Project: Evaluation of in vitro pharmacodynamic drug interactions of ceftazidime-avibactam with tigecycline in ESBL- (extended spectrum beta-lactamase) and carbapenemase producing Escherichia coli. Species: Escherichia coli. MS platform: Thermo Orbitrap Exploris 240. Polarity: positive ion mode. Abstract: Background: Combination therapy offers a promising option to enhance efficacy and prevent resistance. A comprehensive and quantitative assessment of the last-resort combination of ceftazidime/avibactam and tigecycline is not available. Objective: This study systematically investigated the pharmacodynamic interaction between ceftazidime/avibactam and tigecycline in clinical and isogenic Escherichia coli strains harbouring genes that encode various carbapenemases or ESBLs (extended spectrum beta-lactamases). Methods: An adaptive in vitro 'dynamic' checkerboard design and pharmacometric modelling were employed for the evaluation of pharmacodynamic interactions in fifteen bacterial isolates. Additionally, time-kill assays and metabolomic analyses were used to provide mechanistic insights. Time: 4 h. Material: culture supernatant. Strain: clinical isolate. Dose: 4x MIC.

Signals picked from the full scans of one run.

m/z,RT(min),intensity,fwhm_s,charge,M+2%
186.087,3.38,2.9e6,8,1,-
643.438,3.38,2.4e6,19,1,-
724.354,3.38,6.2e5,10,1,-
189.123,3.38,5.9e5,65,-,-
726.369,3.41,1.1e6,10,1,-
417.216,3.41,1.0e6,19,-,-
87.100,3.42,4.8e5,29,-,-
132.102,3.44,5.3e6,6,-,-
297.126,3.44,4.5e6,15,1,5
413.276,3.44,3.1e6,23,1,-
445.302,3.44,1.3e6,13,-,-
105.104,3.47,6.9e5,14,-,-
120.081,3.49,1.5e6,25,-,-
298.212,3.50,4.8e5,18,-,-
633.444,3.50,4.7e5,14,-,-
437.369,3.52,2.7e6,7,1,-
534.422,3.52,1.1e6,8,1,-
259.165,3.52,9.4e5,18,-,-
171.149,3.53,4.2e6,19,1,-
231.162,3.53,2.8e6,16,-,-
104.109,3.53,1.2e6,12,-,-
207.207,3.53,9.4e5,7,-,-
619.474,3.53,8.6e5,8,1,-
364.186,3.53,6.7e5,12,-,-
548.391,3.53,5.9e5,15,-,-
231.159,3.55,1.3e6,27,-,-
317.220,3.55,7.8e5,19,-,-
653.420,3.55,7.4e5,15,-,-
435.354,3.55,6.4e5,6,-,-
508.407,3.55,4.8e5,6,-,-
302.207,3.58,2.0e6,16,1,-
542.391,3.58,1.1e6,8,-,-
245.128,3.58,8.0e5,10,-,-
617.422,3.58,5.3e5,10,-,-
121.065,3.59,1.6e6,9,-,-
532.370,3.59,1.1e6,17,-,-
229.097,3.59,8.7e5,10,-,-
281.099,3.59,7.2e5,13,-,-
358.173,3.59,6.1e5,18,-,-
138.091,3.59,5.4e5,10,-,-
231.176,3.61,5.6e6,20,-,-
399.260,3.61,4.6e6,20,-,-
550.334,3.61,2.9e6,17,1,-
231.180,3.61,1.7e6,24,-,-
338.205,3.61,1.6e6,20,1,-
482.297,3.61,1.4e6,17,-,-
497.242,3.61,1.3e6,15,1,-
270.181,3.61,1.2e6,10,-,-
73.084,3.61,8.8e5,6,-,-
316.210,3.61,5.5e5,11,-,-
231.164,3.62,4.6e6,19,-,-
557.401,3.62,1.2e6,19,-,-
231.216,3.62,1.2e6,15,-,-
629.422,3.62,1.1e6,17,-,-
236.116,3.62,8.3e5,36,-,-
570.303,3.62,6.5e5,12,-,-
530.354,3.62,6.2e5,13,-,-
579.358,3.62,5.3e5,26,-,-
130.097,3.64,5.0e6,5,-,-
459.260,3.64,2.8e6,52,1,-
72.079,3.64,2.8e6,22,-,-
247.144,3.64,2.5e6,12,1,-
651.407,3.64,2.3e6,13,1,-
354.179,3.64,1.5e6,19,-,-
219.149,3.64,1.3e6,12,-,-
585.407,3.64,1.0e6,11,-,-
374.147,3.64,5.4e5,16,-,-
566.354,3.65,2.3e6,14,1,-
118.086,3.65,1.8e6,44,-,-
228.419,3.65,6.0e5,13,-,-
564.339,3.67,1.4e6,17,1,-
400.263,3.67,9.0e5,22,-,-
668.444,3.67,5.5e5,11,-,-
270.182,3.69,1.5e6,8,-,-
231.184,3.69,8.2e5,12,-,-
461.333,3.69,6.4e5,14,-,-
330.202,3.69,6.0e5,8,-,-
558.405,3.69,5.1e5,11,-,-
185.165,3.70,4.2e6,31,1,-
270.202,3.70,1.8e6,10,-,-
270.200,3.70,1.6e6,10,-,-
238.138,3.70,1.4e6,45,-,-
228.417,3.70,8.6e5,15,-,-
279.133,3.70,8.0e5,18,-,-
273.144,3.70,5.1e5,17,-,-
232.167,3.72,5.1e6,21,1,-
271.189,3.72,3.9e6,13,1,-
67.548,3.72,5.0e5,8,-,-
723.391,3.73,1.4e6,14,-,-
342.250,3.73,1.4e6,9,-,-
87.100,3.73,9.8e5,19,-,-
86.095,3.73,8.7e5,30,-,-
548.365,3.73,6.4e5,30,-,-
760.470,3.73,5.8e5,15,-,-
69.070,3.73,4.8e5,8,-,-
522.337,3.73,4.7e5,8,-,-
112.087,3.75,3.0e6,10,-,-
231.123,3.75,1.3e6,17,-,-
231.186,3.75,1.1e6,10,-,-
231.219,3.76,1.4e6,17,-,-
231.155,3.76,7.5e5,11,-,-
493.229,3.79,1.7e6,19,-,-
639.419,3.79,1.2e6,9,1,-
562.380,3.79,5.7e5,20,-,-
200.128,3.81,1.0e6,15,-,-
385.244,3.82,3.7e6,16,1,-
461.242,3.82,3.7e6,20,1,-
87.100,3.82,1.1e6,6,-,-
69.070,3.82,6.3e5,4,-,-
556.333,3.82,5.7e5,15,-,-
196.097,3.82,5.7e5,18,-,-
257.186,3.82,5.2e5,19,-,-
319.205,3.82,4.8e5,9,-,-
231.182,3.84,1.3e6,16,-,-
209.128,3.87,6.7e5,18,-,-
352.163,3.87,6.5e5,14,-,-
494.232,3.87,5.0e5,17,-,-
303.191,3.87,5.0e5,35,-,-
221.092,3.89,4.2e6,18,1,-
271.176,3.89,1.1e6,18,-,-
160.133,3.90,2.8e6,18,1,-
627.407,3.90,1.5e6,13,1,-
221.103,3.90,7.8e5,21,-,-
259.129,3.90,6.1e5,19,-,-
542.354,3.93,1.5e6,18,-,-
639.405,3.95,5.1e5,16,1,-
427.205,3.95,4.7e5,25,-,-
548.284,3.96,1.1e6,25,-,-
779.512,3.96,8.5e5,10,-,-
131.118,3.99,2.0e6,19,1,-
380.218,3.99,6.8e5,10,-,-
442.266,4.01,1.4e6,20,-,-
454.266,4.01,7.0e5,14,1,-
426.202,4.03,1.3e6,26,-,-
348.195,4.03,1.2e6,16,1,-
532.310,4.03,9.5e5,27,-,-
576.341,4.04,1.1e6,16,-,-
443.269,4.06,5.0e5,7,-,-
327.210,4.07,3.1e6,37,-,-
738.475,4.07,2.8e6,18,1,11
416.258,4.07,5.0e5,14,-,-
533.313,4.07,4.8e5,5,-,-
70.064,4.09,3.4e6,4,1,-
335.171,4.09,6.1e5,11,-,-
431.229,4.10,5.3e5,16,-,-
137.046,4.13,2.6e6,8,-,-
510.266,4.13,2.1e6,8,1,-
392.192,4.13,6.0e5,9,-,-
269.088,4.13,4.8e5,8,-,-
120.081,4.15,3.6e6,16,-,-
305.303,4.15,5.9e5,11,-,-
71.068,4.15,4.8e5,6,-,-
339.166,4.16,2.8e6,18,1,-
497.235,4.16,2.8e6,10,1,-
751.506,4.16,1.6e6,13,1,15
531.220,4.16,6.7e5,9,-,-
512.334,4.16,6.4e5,21,-,-
295.176,4.18,2.4e6,21,1,-
412.211,4.18,5.5e5,6,-,-
84.081,4.18,5.1e5,23,-,-
229.137,4.20,1.1e6,13,-,-
242.194,4.20,6.0e5,7,-,-
144.065,4.20,4.7e5,44,-,-
416.215,4.21,1.1e6,12,-,-
242.178,4.21,5.9e5,7,-,-
570.349,4.21,5.4e5,19,-,-
635.412,4.23,4.6e6,16,1,9
120.081,4.24,4.6e6,6,-,-
213.160,4.24,1.2e6,13,-,-
554.354,4.24,6.7e5,17,-,-
787.458,4.24,5.4e5,7,-,-
229.200,4.26,2.2e6,7,-,-
583.392,4.26,1.7e6,8,1,-
561.300,4.26,5.0e5,24,-,-
229.144,4.29,5.0e6,8,1,-
228.417,4.29,1.2e6,12,-,-
467.297,4.29,9.8e5,8,-,-
458.305,4.29,7.3e5,6,-,-
558.313,4.29,6.5e5,14,-,-
74.071,4.30,4.5e6,8,-,-
251.137,4.30,1.3e6,21,-,-
669.396,4.30,8.2e5,13,1,-
587.387,4.32,1.5e6,8,1,-
432.189,4.32,1.2e6,14,-,-
578.321,4.32,1.1e6,30,1,-
543.360,4.32,1.0e6,8,-,-
656.364,4.32,8.5e5,7,1,-
267.110,4.32,7.5e5,13,-,-
577.274,4.32,5.5e5,20,-,-
657.417,4.32,4.7e5,24,-,-
607.381,4.34,1.0e6,9,1,-
743.473,4.34,7.7e5,14,-,-
725.443,4.34,5.7e5,8,-,-
229.107,4.35,3.0e6,24,-,-
167.089,4.35,3.0e6,10,-,-
183.149,4.35,2.3e6,22,1,-
229.203,4.37,2.0e6,9,-,-
72.080,4.37,1.6e6,5,-,-
231.154,4.37,9.4e5,20,-,-
346.233,4.37,8.2e5,13,-,-
